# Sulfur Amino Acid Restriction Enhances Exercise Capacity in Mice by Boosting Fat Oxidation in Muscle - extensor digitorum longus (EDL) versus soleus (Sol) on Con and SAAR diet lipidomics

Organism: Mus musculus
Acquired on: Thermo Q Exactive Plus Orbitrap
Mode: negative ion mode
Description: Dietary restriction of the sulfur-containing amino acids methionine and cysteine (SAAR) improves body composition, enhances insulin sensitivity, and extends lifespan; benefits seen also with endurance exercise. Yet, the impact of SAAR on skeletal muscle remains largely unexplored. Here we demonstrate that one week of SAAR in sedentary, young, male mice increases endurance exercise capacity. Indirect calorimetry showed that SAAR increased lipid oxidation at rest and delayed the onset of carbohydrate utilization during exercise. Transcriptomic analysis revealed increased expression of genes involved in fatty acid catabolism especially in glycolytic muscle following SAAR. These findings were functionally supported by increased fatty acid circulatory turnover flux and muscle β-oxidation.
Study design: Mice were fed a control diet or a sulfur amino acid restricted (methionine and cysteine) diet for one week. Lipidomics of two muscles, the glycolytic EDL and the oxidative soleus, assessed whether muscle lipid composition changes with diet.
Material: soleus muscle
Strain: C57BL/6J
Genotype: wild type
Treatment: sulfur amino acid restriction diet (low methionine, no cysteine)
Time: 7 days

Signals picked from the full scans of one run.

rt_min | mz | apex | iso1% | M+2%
9.74 | 478.227 | 1.8e5 | - | -
9.74 | 488.098 | 1.5e5 | - | -
9.74 | 531.429 | 1.4e5 | - | -
9.74 | 453.179 | 1.3e5 | - | -
9.76 | 389.291 | 5.9e5 | 25 | -
9.76 | 771.468 | 3.9e5 | - | -
9.76 | 469.353 | 3.2e5 | - | -
9.76 | 458.085 | 3.2e5 | - | -
9.76 | 379.247 | 3.1e5 | - | -
9.76 | 852.503 | 2.5e5 | 61 | -
9.76 | 887.512 | 2.1e5 | 69 | -
9.76 | 347.259 | 1.3e5 | - | -
9.78 | 563.409 | 8.7e5 | 43 | -
9.78 | 289.217 | 8.5e5 | 26 | -
9.78 | 557.479 | 2.5e5 | - | -
9.78 | 253.254 | 2.1e5 | - | -
9.78 | 477.394 | 1.9e5 | - | -
9.78 | 221.889 | 1.6e5 | - | -
9.78 | 623.490 | 1.3e5 | - | -
9.78 | 713.597 | 1.3e5 | - | -
9.78 | 333.220 | 1.2e5 | - | -
9.81 | 685.396 | 3.6e5 | 57 | -
9.81 | 701.391 | 2.8e5 | - | -
9.81 | 460.082 | 2.7e5 | - | -
9.81 | 391.208 | 1.9e5 | - | -
9.81 | 645.412 | 1.9e5 | - | -
9.81 | 927.813 | 1.8e5 | - | -
9.81 | 623.409 | 1.7e5 | - | -
9.83 | 760.585 | 5.9e5 | 70 | -
9.83 | 757.610 | 4.9e5 | 48 | -
9.83 | 553.227 | 2.3e5 | - | -
9.83 | 631.494 | 1.9e5 | - | -
9.83 | 373.275 | 1.9e5 | - | -
9.83 | 466.330 | 1.8e5 | - | -
9.83 | 337.237 | 1.5e5 | - | -
9.85 | 415.307 | 9.7e5 | 37 | -
9.85 | 313.047 | 6.5e5 | - | -
9.85 | 479.410 | 4.4e5 | 32 | -
9.85 | 301.057 | 2.8e5 | - | -
9.85 | 361.275 | 2.2e5 | - | -
9.85 | 810.493 | 1.9e5 | - | -
9.88 | 669.510 | 1.0e6 | 38 | -
9.88 | 534.070 | 5.0e5 | 30 | 60
9.88 | 733.567 | 4.1e5 | 69 | -
9.88 | 591.442 | 3.2e5 | 43 | -
9.88 | 973.629 | 2.9e5 | 64 | -
9.88 | 543.200 | 2.8e5 | - | -
9.88 | 569.458 | 2.6e5 | - | -
9.88 | 391.262 | 2.4e5 | - | -
9.88 | 453.359 | 2.0e5 | - | -
9.88 | 740.307 | 1.9e5 | 66 | 73
9.88 | 661.424 | 1.7e5 | - | -
9.88 | 507.311 | 1.5e5 | - | -
9.88 | 243.124 | 1.5e5 | - | -
9.88 | 593.478 | 1.3e5 | - | -
9.88 | 359.222 | 1.3e5 | - | -
9.90 | 313.400 | 7.2e5 | - | -
9.90 | 477.224 | 5.2e5 | - | -
9.90 | 643.459 | 2.3e5 | - | -
9.92 | 350.176 | 3.9e5 | 36 | -
9.92 | 383.317 | 3.2e5 | - | -
9.92 | 719.427 | 3.1e5 | 42 | -
9.92 | 687.411 | 1.6e5 | - | -
9.92 | 670.409 | 1.6e5 | - | -
9.92 | 559.227 | 1.4e5 | - | -
9.92 | 960.549 | 1.4e5 | - | -
9.92 | 441.212 | 1.3e5 | - | -
9.92 | 489.097 | 1.3e5 | - | -
9.95 | 439.379 | 4.2e5 | 26 | -
9.95 | 848.566 | 2.5e5 | - | -
9.95 | 551.432 | 1.6e5 | - | -
9.95 | 579.441 | 1.6e5 | - | -
9.97 | 409.369 | 1.2e6 | 28 | -
9.97 | 993.860 | 9.7e5 | 65 | 31
9.97 | 301.389 | 8.5e5 | - | -
9.97 | 530.197 | 4.7e5 | 32 | -
9.97 | 359.177 | 4.2e5 | - | -
9.97 | 221.842 | 2.8e5 | - | -
9.97 | 491.410 | 2.8e5 | - | -
9.97 | 864.561 | 2.2e5 | 48 | -
9.97 | 842.476 | 1.7e5 | - | -
9.99 | 725.641 | 5.4e5 | 62 | -
9.99 | 386.195 | 3.7e5 | - | -
9.99 | 793.629 | 3.6e5 | 63 | -
9.99 | 819.650 | 2.7e5 | - | -
9.99 | 786.639 | 1.7e5 | - | -
9.99 | 437.192 | 1.7e5 | - | -
9.99 | 369.204 | 1.6e5 | - | -
9.99 | 837.625 | 1.6e5 | - | -
9.99 | 679.635 | 1.4e5 | - | -
9.99 | 361.173 | 1.4e5 | - | -
10.02 | 657.511 | 6.0e5 | 50 | -
10.02 | 659.550 | 4.3e5 | - | -
10.02 | 485.348 | 2.4e5 | - | -
10.02 | 912.560 | 2.1e5 | - | -
10.02 | 811.586 | 2.0e5 | 53 | -
10.02 | 595.494 | 1.8e5 | - | -
10.02 | 475.181 | 1.5e5 | - | -
10.04 | 686.569 | 3.4e5 | 48 | -
10.04 | 999.870 | 3.4e5 | - | -
10.04 | 481.298 | 2.4e5 | - | -
10.04 | 385.169 | 2.4e5 | - | -
10.04 | 381.263 | 1.8e5 | - | -
10.04 | 925.797 | 1.7e5 | - | -
10.04 | 424.124 | 1.6e5 | - | -
10.04 | 661.546 | 1.4e5 | - | -
10.04 | 625.505 | 1.4e5 | - | -
10.06 | 393.337 | 6.7e5 | 37 | -
10.06 | 683.595 | 4.9e5 | 55 | -
10.06 | 806.607 | 3.6e5 | - | -
10.06 | 758.978 | 2.3e5 | - | -
10.06 | 933.860 | 1.9e5 | 84 | -
10.06 | 483.333 | 1.5e5 | - | -
10.06 | 313.045 | 1.4e5 | - | -
10.06 | 609.510 | 1.3e5 | - | -
10.06 | 734.962 | 1.2e5 | - | -
10.09 | 813.597 | 9.0e5 | 59 | 19
10.09 | 555.442 | 8.0e5 | 38 | -
10.09 | 335.220 | 6.6e5 | 20 | -
10.09 | 831.555 | 5.0e5 | 61 | 20
10.09 | 465.223 | 4.4e5 | 45 | -
10.09 | 511.437 | 4.4e5 | - | -
10.09 | 760.292 | 3.8e5 | 49 | -
10.09 | 404.296 | 2.8e5 | - | -
10.09 | 707.427 | 2.8e5 | 61 | -
10.09 | 763.271 | 2.7e5 | 45 | -
10.09 | 775.620 | 2.6e5 | - | -
10.09 | 507.442 | 2.5e5 | 49 | -
10.09 | 736.217 | 2.4e5 | 44 | 42
10.09 | 375.290 | 1.9e5 | - | -
10.09 | 471.348 | 1.8e5 | - | -
10.09 | 666.399 | 1.7e5 | - | -
10.09 | 791.613 | 1.7e5 | - | -
10.09 | 239.121 | 1.5e5 | - | -
10.09 | 547.226 | 1.4e5 | - | -
10.09 | 817.630 | 1.4e5 | - | -
10.09 | 834.603 | 1.3e5 | - | -
10.09 | 527.431 | 1.3e5 | - | -
10.09 | 241.145 | 1.2e5 | - | -
10.11 | 397.205 | 8.0e5 | 20 | -
10.11 | 425.400 | 6.4e5 | 29 | -
10.11 | 857.593 | 4.1e5 | 51 | -
10.11 | 965.759 | 4.1e5 | 69 | 29
10.11 | 439.252 | 4.1e5 | 35 | -
10.11 | 367.321 | 3.8e5 | 26 | -
10.11 | 577.425 | 3.1e5 | - | -
10.11 | 537.452 | 3.0e5 | 35 | -
10.11 | 462.059 | 2.6e5 | - | -
10.11 | 464.056 | 2.3e5 | - | -
10.11 | 997.763 | 1.9e5 | 67 | -
10.11 | 817.540 | 1.8e5 | 63 | -
10.11 | 993.789 | 1.6e5 | - | -
10.11 | 379.229 | 1.5e5 | - | -
10.11 | 829.631 | 1.4e5 | 50 | -
10.11 | 795.589 | 1.4e5 | - | -
10.13 | 699.599 | 8.4e5 | 52 | 15
10.13 | 779.588 | 4.5e5 | 58 | 41
10.13 | 758.946 | 3.3e5 | 52 | -
10.13 | 860.447 | 3.1e5 | 64 | 96
10.13 | 495.442 | 3.0e5 | 40 | -
10.13 | 761.917 | 2.2e5 | 47 | -
10.13 | 734.935 | 2.0e5 | - | -
10.13 | 807.610 | 1.7e5 | - | -
10.13 | 790.639 | 1.3e5 | - | -
10.13 | 207.139 | 1.3e5 | - | -
10.13 | 864.442 | 1.2e5 | - | -
10.16 | 941.829 | 5.8e5 | 63 | 26
10.16 | 497.421 | 3.1e5 | 37 | -
10.16 | 525.452 | 2.5e5 | 37 | -
10.16 | 425.218 | 1.8e5 | - | -
10.16 | 337.194 | 1.7e5 | - | -
10.18 | 831.490 | 2.8e5 | - | -
10.18 | 270.252 | 2.5e5 | - | -
10.18 | 282.244 | 2.4e5 | - | -
10.18 | 319.228 | 1.9e5 | - | -
10.18 | 785.448 | 1.5e5 | - | -
10.18 | 505.426 | 1.3e5 | - | -
10.18 | 938.576 | 1.3e5 | - | -
10.18 | 637.505 | 1.3e5 | - | -
10.18 | 441.395 | 1.3e5 | - | -
10.18 | 577.484 | 1.3e5 | - | -
10.18 | 558.437 | 1.3e5 | - | -
10.20 | 499.364 | 5.9e5 | 31 | -
10.20 | 291.233 | 3.6e5 | 24 | -
10.20 | 896.565 | 2.5e5 | 64 | -
10.20 | 525.379 | 2.2e5 | 34 | -
10.20 | 405.300 | 1.8e5 | - | -
10.20 | 641.426 | 1.4e5 | - | -
10.20 | 234.976 | 1.3e5 | - | -
10.22 | 242.176 | 8.4e5 | 15 | -
10.22 | 421.369 | 6.2e5 | 31 | -
10.25 | 377.306 | 1.3e5 | - | -
10.27 | 311.259 | 2.4e5 | - | -
10.27 | 525.249 | 2.2e5 | - | -
10.27 | 846.550 | 1.5e5 | - | -
10.30 | 505.388 | 2.8e5 | 30 | -
10.30 | 479.374 | 1.3e5 | - | -
10.32 | 459.361 | 4.7e5 | 38 | 31
10.32 | 486.380 | 1.7e5 | - | -
10.32 | 584.226 | 1.3e5 | - | -
10.34 | 323.221 | 8.5e5 | 20 | -
10.34 | 386.328 | 7.2e5 | 22 | -
10.34 | 335.179 | 1.5e5 | - | -
10.37 | 757.611 | 4.1e5 | 48 | -
10.37 | 467.374 | 1.9e5 | - | -
10.39 | 760.588 | 3.2e5 | 47 | -
10.39 | 733.566 | 2.1e5 | 55 | -
10.39 | 856.532 | 1.9e5 | - | -
10.41 | 493.426 | 9.7e5 | 40 | -
10.41 | 956.587 | 4.4e5 | 64 | 26
10.41 | 439.416 | 2.7e5 | 32 | -
10.41 | 655.443 | 2.3e5 | 48 | -
10.41 | 397.332 | 2.1e5 | - | -
10.41 | 556.422 | 2.0e5 | - | -
10.41 | 794.497 | 1.5e5 | - | -
10.44 | 283.243 | 8.3e5 | 18 | -
10.44 | 279.081 | 5.4e5 | - | -
10.44 | 497.291 | 4.5e5 | 37 | -
10.44 | 325.275 | 3.2e5 | 19 | -
10.44 | 836.509 | 3.2e5 | 56 | -
10.44 | 655.474 | 2.1e5 | 57 | -
10.44 | 963.583 | 2.0e5 | 60 | -
10.44 | 363.210 | 1.5e5 | - | -
10.44 | 385.192 | 1.4e5 | - | -
10.44 | 492.068 | 1.4e5 | - | -
10.46 | 349.157 | 1.1e6 | 17 | -
10.46 | 488.074 | 6.1e5 | 31 | 87
10.46 | 461.348 | 5.1e5 | 22 | -
10.46 | 337.193 | 2.3e5 | - | -
10.46 | 975.548 | 2.3e5 | 71 | -
10.46 | 631.474 | 2.1e5 | - | -
10.46 | 773.641 | 1.6e5 | - | -
10.46 | 776.619 | 1.5e5 | - | -
10.46 | 632.477 | 1.5e5 | - | -
10.46 | 368.316 | 1.4e5 | - | -
10.46 | 961.569 | 1.4e5 | 79 | -
10.46 | 872.566 | 1.3e5 | - | -
10.46 | 435.384 | 1.2e5 | - | -
10.46 | 959.877 | 1.2e5 | - | -
10.48 | 979.845 | 5.4e5 | 71 | -
10.48 | 559.473 | 4.6e5 | 40 | -
10.48 | 440.075 | 3.4e5 | - | -
10.48 | 555.324 | 3.4e5 | 45 | -
10.48 | 442.071 | 3.3e5 | - | -
10.48 | 443.241 | 2.9e5 | - | -
10.48 | 581.456 | 2.9e5 | 41 | -
10.48 | 605.456 | 2.8e5 | 41 | -
10.48 | 201.802 | 2.5e5 | - | -
10.48 | 341.306 | 2.4e5 | - | -
10.48 | 205.160 | 2.4e5 | - | -
10.51 | 257.819 | 8.3e5 | - | -
10.51 | 583.474 | 4.7e5 | 54 | -
10.51 | 482.068 | 3.0e5 | 33 | 78
10.51 | 433.332 | 1.7e5 | - | -
10.51 | 367.285 | 1.7e5 | - | -
10.53 | 295.264 | 6.7e5 | 21 | -
10.53 | 854.519 | 6.5e5 | 51 | -
10.53 | 732.294 | 4.8e5 | 28 | -
10.55 | 709.469 | 4.7e5 | 43 | -
10.55 | 223.029 | 1.3e5 | - | -
10.58 | 467.410 | 5.4e5 | 34 | -
10.58 | 767.688 | 2.3e5 | 48 | -
10.58 | 355.322 | 2.2e5 | - | -
10.58 | 506.093 | 2.1e5 | - | -
10.58 | 508.090 | 1.6e5 | - | -
10.58 | 339.233 | 1.2e5 | - | -
10.60 | 427.234 | 7.9e5 | 29 | -
10.60 | 861.501 | 7.3e5 | 57 | 16
10.60 | 669.459 | 5.2e5 | 41 | -
10.60 | 581.479 | 4.5e5 | 37 | -
10.60 | 770.663 | 1.9e5 | 48 | -
10.60 | 381.467 | 1.5e5 | - | -
10.60 | 649.470 | 1.5e5 | 59 | -
10.60 | 473.377 | 1.3e5 | - | -
10.60 | 444.225 | 1.3e5 | - | -
10.62 | 220.147 | 5.9e5 | 14 | -
10.62 | 415.322 | 2.8e5 | - | -
10.62 | 864.477 | 1.5e5 | 44 | -
10.62 | 670.408 | 1.4e5 | - | -
10.62 | 638.472 | 1.2e5 | - | -
10.65 | 341.270 | 1.1e6 | 22 | -
10.65 | 755.475 | 7.6e5 | 54 | 18
10.65 | 791.451 | 7.0e5 | 55 | 44
10.65 | 818.468 | 6.0e5 | 48 | -
10.65 | 551.468 | 3.6e5 | 53 | -
10.65 | 920.566 | 2.1e5 | 62 | -
10.65 | 766.614 | 2.0e5 | - | -
10.67 | 787.657 | 1.2e6 | 57 | 17
10.67 | 790.632 | 1.1e6 | 57 | 15
10.67 | 553.484 | 3.8e5 | 33 | -
10.67 | 665.501 | 2.7e5 | - | -
10.67 | 666.504 | 2.0e5 | - | -
10.67 | 949.604 | 1.7e5 | - | -
10.67 | 383.353 | 1.6e5 | - | -
10.67 | 887.619 | 1.6e5 | 78 | -
10.67 | 549.242 | 1.5e5 | - | -
10.67 | 425.364 | 1.5e5 | - | -
10.67 | 643.438 | 1.3e5 | - | -
10.69 | 750.305 | 8.8e5 | 36 | -
10.69 | 523.473 | 5.1e5 | 37 | -
10.69 | 341.248 | 1.8e5 | - | -
10.69 | 586.469 | 1.8e5 | - | -
10.72 | 699.190 | 7.9e5 | 40 | 65
10.74 | 399.221 | 9.7e5 | 23 | -
10.74 | 519.311 | 5.2e5 | 29 | -
10.74 | 753.280 | 4.3e5 | 38 | -
10.74 | 587.505 | 2.4e5 | - | -
10.74 | 365.268 | 2.1e5 | - | -
10.74 | 293.249 | 2.0e5 | - | -
10.74 | 999.561 | 1.8e5 | - | -
10.74 | 389.306 | 1.8e5 | - | -
10.74 | 511.400 | 1.8e5 | - | -
10.76 | 607.474 | 8.0e5 | 47 | 24
10.76 | 467.239 | 5.0e5 | 35 | -
10.76 | 441.267 | 4.8e5 | - | -
10.76 | 219.845 | 4.0e5 | - | -
10.76 | 633.489 | 3.8e5 | - | -
10.76 | 711.458 | 3.6e5 | 49 | -
10.76 | 388.210 | 3.2e5 | 26 | -
10.76 | 994.523 | 3.1e5 | 48 | -
10.76 | 532.213 | 2.6e5 | 46 | -
10.76 | 416.317 | 2.3e5 | - | -
10.76 | 483.314 | 2.2e5 | - | -
10.76 | 737.285 | 1.9e5 | - | -
10.76 | 655.471 | 1.6e5 | - | -
10.76 | 502.297 | 1.5e5 | - | -
10.76 | 656.475 | 1.4e5 | - | -
10.76 | 526.082 | 1.4e5 | - | -
10.76 | 543.333 | 1.4e5 | - | -
10.78 | 361.192 | 5.0e5 | 26 | 29
10.78 | 978.526 | 2.3e5 | - | -
10.78 | 955.677 | 2.1e5 | 84 | -
10.78 | 439.379 | 2.0e5 | - | -
10.78 | 411.252 | 1.9e5 | - | -
10.78 | 524.085 | 1.9e5 | - | -
10.78 | 443.194 | 1.4e5 | - | -
10.78 | 468.087 | 1.4e5 | - | -
10.78 | 391.322 | 1.3e5 | - | -
10.78 | 371.221 | 1.3e5 | - | -
10.78 | 947.580 | 1.2e5 | - | -
10.81 | 415.216 | 2.7e5 | 24 | -
10.81 | 778.503 | 2.0e5 | - | -
10.81 | 732.338 | 1.5e5 | - | -
10.81 | 623.526 | 1.3e5 | - | -
10.81 | 924.597 | 1.3e5 | - | -
10.83 | 466.071 | 1.1e6 | 30 | -
10.83 | 848.566 | 8.6e5 | 53 | -
10.83 | 325.275 | 5.2e5 | - | -
10.83 | 983.876 | 3.9e5 | - | -
10.83 | 699.600 | 3.2e5 | - | -
10.83 | 395.274 | 2.1e5 | - | -
10.83 | 475.233 | 2.1e5 | - | -
10.83 | 602.349 | 1.8e5 | - | -
10.83 | 492.346 | 1.5e5 | - | -
10.83 | 892.592 | 1.4e5 | - | -
10.83 | 876.596 | 1.3e5 | - | -
10.85 | 734.310 | 8.0e5 | 39 | -
10.85 | 393.278 | 6.9e5 | - | -
10.85 | 663.458 | 5.9e5 | 49 | -
10.85 | 476.085 | 3.9e5 | - | -
10.85 | 485.312 | 3.6e5 | - | -
10.85 | 818.500 | 2.9e5 | - | -
10.85 | 710.266 | 2.1e5 | - | -
10.85 | 671.415 | 1.5e5 | - | -
10.85 | 522.461 | 1.4e5 | - | -
10.85 | 399.311 | 1.3e5 | - | -
10.88 | 697.461 | 5.4e5 | 47 | -
10.88 | 472.298 | 4.9e5 | - | -
10.88 | 859.677 | 4.4e5 | 37 | -
10.88 | 604.462 | 4.2e5 | - | -
10.88 | 309.173 | 3.8e5 | - | -
10.88 | 432.114 | 3.3e5 | - | -
10.88 | 726.260 | 3.3e5 | - | -
10.88 | 488.152 | 3.2e5 | - | -
10.88 | 991.578 | 3.2e5 | 55 | -
10.88 | 351.221 | 2.9e5 | - | -
10.88 | 215.093 | 2.6e5 | - | -
10.88 | 965.759 | 2.6e5 | - | -
10.88 | 719.584 | 2.6e5 | - | -
10.88 | 565.484 | 1.8e5 | - | -
10.88 | 667.551 | 1.6e5 | - | -
10.88 | 337.039 | 1.3e5 | - | -
10.90 | 388.286 | 1.1e6 | 13 | -
10.90 | 414.079 | 8.8e5 | - | -
10.90 | 221.852 | 7.1e5 | - | -
10.90 | 685.396 | 6.9e5 | 38 | -
10.90 | 433.113 | 6.9e5 | - | -
10.90 | 440.119 | 6.8e5 | - | -
10.90 | 219.855 | 6.7e5 | - | -
10.90 | 223.885 | 5.8e5 | - | -
10.90 | 255.622 | 5.3e5 | - | -
10.90 | 811.676 | 5.2e5 | - | -
10.90 | 430.113 | 5.2e5 | - | -
10.90 | 381.337 | 4.2e5 | - | -
10.90 | 484.213 | 4.2e5 | - | -
10.90 | 946.525 | 3.7e5 | 70 | -
10.90 | 236.105 | 3.3e5 | - | -
10.90 | 353.200 | 3.2e5 | - | -
10.90 | 984.879 | 3.1e5 | - | -
10.90 | 411.348 | 2.9e5 | - | -
